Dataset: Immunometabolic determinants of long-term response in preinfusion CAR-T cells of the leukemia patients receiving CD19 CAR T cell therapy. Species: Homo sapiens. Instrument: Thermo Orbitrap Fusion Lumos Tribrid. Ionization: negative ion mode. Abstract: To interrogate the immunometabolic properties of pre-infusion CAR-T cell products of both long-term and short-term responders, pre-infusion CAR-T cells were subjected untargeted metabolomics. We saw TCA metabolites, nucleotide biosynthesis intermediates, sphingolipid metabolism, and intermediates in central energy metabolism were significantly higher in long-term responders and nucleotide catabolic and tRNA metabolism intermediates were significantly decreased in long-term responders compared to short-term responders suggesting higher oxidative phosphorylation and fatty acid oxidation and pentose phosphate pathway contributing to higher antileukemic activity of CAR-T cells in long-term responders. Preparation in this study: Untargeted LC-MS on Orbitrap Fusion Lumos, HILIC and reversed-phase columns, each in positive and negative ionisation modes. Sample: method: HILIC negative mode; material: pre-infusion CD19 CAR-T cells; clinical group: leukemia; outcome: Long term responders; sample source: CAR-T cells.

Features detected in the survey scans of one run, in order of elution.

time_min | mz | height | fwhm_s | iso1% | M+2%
0.88 | 267.090 | 7.6e4 | 53 | - | -
0.88 | 400.623 | 5.8e4 | 7 | 44 | -
0.88 | 291.970 | 5.6e4 | 38 | - | -
0.88 | 329.047 | 5.3e4 | 3 | - | -
0.88 | 116.010 | 4.1e4 | 3 | - | -
0.88 | 288.976 | 3.0e4 | 51 | - | -
0.89 | 211.134 | 7.1e4 | 4 | - | -
0.89 | 202.037 | 6.8e4 | 4 | - | -
0.89 | 653.170 | 5.4e4 | 2 | - | -
0.89 | 116.924 | 3.7e4 | 5 | - | -
0.89 | 255.197 | 3.3e4 | 46 | - | -
0.89 | 142.041 | 3.2e4 | 45 | - | -
0.90 | 240.059 | 2.7e5 | 3 | - | -
0.90 | 224.028 | 2.6e5 | 3 | - | -
0.90 | 225.025 | 2.2e5 | 3 | - | -
0.90 | 241.056 | 2.1e5 | 3 | - | -
0.90 | 91.030 | 1.5e5 | 25 | - | -
0.90 | 301.166 | 1.2e5 | 2 | - | -
0.90 | 288.009 | 1.0e5 | 8 | - | -
0.90 | 371.066 | 7.8e4 | 3 | - | -
0.90 | 299.081 | 6.8e4 | 2 | - | -
0.90 | 299.026 | 4.7e4 | 6 | - | -
0.90 | 235.121 | 4.5e4 | 8 | - | -
0.90 | 208.098 | 4.4e4 | 3 | - | -
0.90 | 395.244 | 3.5e4 | 7 | - | -
0.91 | 154.947 | 2.6e5 | 5 | - | -
0.91 | 173.958 | 1.2e5 | 4 | - | -
0.91 | 232.979 | 1.1e5 | 3 | - | -
0.91 | 174.955 | 1.0e5 | 4 | - | -
0.91 | 202.119 | 7.2e4 | 2 | - | -
0.91 | 254.961 | 5.9e4 | 5 | - | -
0.91 | 445.354 | 5.4e4 | 3 | - | -
0.91 | 158.947 | 5.1e4 | 8 | - | -
0.91 | 391.358 | 3.0e5 | 4 | 30 | -
0.91 | 457.226 | 1.9e5 | 7 | - | -
0.91 | 526.260 | 1.7e5 | 2 | - | -
0.91 | 130.931 | 3.9e4 | 14 | - | -
0.91 | 133.051 | 3.7e4 | 27 | - | -
0.92 | 359.296 | 3.3e5 | 3 | 29 | -
0.92 | 385.311 | 3.3e5 | 2 | - | -
0.92 | 357.280 | 3.1e5 | 3 | 26 | -
0.92 | 367.358 | 3.0e5 | 5 | 34 | -
0.92 | 261.126 | 2.4e5 | 5 | 32 | -
0.92 | 160.937 | 1.9e5 | 6 | - | -
0.92 | 387.327 | 1.6e5 | 2 | - | -
0.92 | 400.307 | 1.2e5 | 4 | - | -
0.92 | 351.327 | 8.8e4 | 4 | - | -
0.92 | 353.216 | 8.6e4 | 4 | - | -
0.92 | 379.358 | 7.0e4 | 5 | - | -
0.92 | 403.306 | 5.8e4 | 4 | - | -
0.92 | 185.046 | 5.3e4 | 10 | - | -
0.92 | 415.306 | 4.2e4 | 3 | - | -
0.92 | 127.077 | 4.0e4 | 7 | - | -
0.93 | 165.019 | 2.1e5 | 10 | - | -
0.93 | 498.229 | 2.1e5 | 5 | 29 | -
0.93 | 367.243 | 2.0e5 | 5 | 29 | -
0.93 | 372.275 | 1.3e5 | 3 | - | -
0.93 | 295.264 | 1.2e5 | 4 | - | -
0.93 | 247.110 | 1.1e5 | 4 | - | -
0.93 | 214.144 | 9.5e4 | 17 | - | -
0.93 | 133.002 | 5.6e4 | 11 | - | -
0.93 | 154.026 | 3.5e4 | 6 | - | -
0.93 | 428.338 | 3.2e4 | 5 | - | -
0.94 | 202.047 | 3.3e5 | 5 | - | -
0.94 | 202.475 | 3.3e5 | 4 | 48 | -
0.94 | 202.108 | 2.8e5 | 4 | - | -
0.94 | 201.071 | 2.1e5 | 4 | - | -
0.94 | 246.113 | 2.0e5 | 5 | - | -
0.94 | 385.046 | 1.7e5 | 6 | - | -
0.94 | 201.681 | 1.5e5 | 3 | - | -
0.94 | 178.294 | 1.4e5 | 4 | - | -
0.94 | 89.814 | 1.2e5 | 8 | - | -
0.94 | 269.249 | 9.8e4 | 4 | - | -
0.94 | 239.129 | 9.1e4 | 9 | - | -
0.94 | 173.045 | 8.1e4 | 11 | - | -
0.94 | 186.078 | 6.4e4 | 6 | - | -
0.94 | 77.793 | 6.3e4 | 3 | - | -
0.94 | 81.296 | 5.0e4 | 2 | - | -
0.94 | 154.087 | 3.4e4 | 4 | - | -
0.95 | 72.993 | 3.3e5 | 4 | - | -
0.95 | 183.012 | 3.1e5 | 4 | - | -
0.95 | 202.102 | 3.0e5 | 9 | - | -
0.95 | 431.301 | 3.0e5 | 3 | - | -
0.95 | 267.118 | 1.8e5 | 3 | - | -
0.95 | 289.087 | 1.5e5 | 4 | - | -
0.95 | 199.020 | 9.7e4 | 5 | - | -
0.95 | 205.207 | 9.0e4 | 6 | - | -
0.95 | 337.185 | 8.6e4 | 5 | - | -
0.95 | 388.021 | 7.1e4 | 4 | - | -
0.95 | 158.942 | 6.3e4 | 6 | - | -
0.95 | 77.792 | 6.0e4 | 3 | - | -
0.95 | 145.087 | 3.9e4 | 54 | - | -
0.96 | 309.153 | 3.1e5 | 3 | - | -
0.96 | 98.949 | 2.8e5 | 6 | - | -
0.96 | 323.169 | 2.8e5 | 2 | - | -
0.96 | 194.906 | 2.5e5 | 7 | - | -
0.96 | 187.007 | 1.4e5 | 10 | - | -
0.96 | 199.008 | 1.0e5 | 7 | - | -
0.96 | 366.250 | 1.0e5 | 5 | - | -
0.96 | 361.260 | 6.9e4 | 5 | - | -
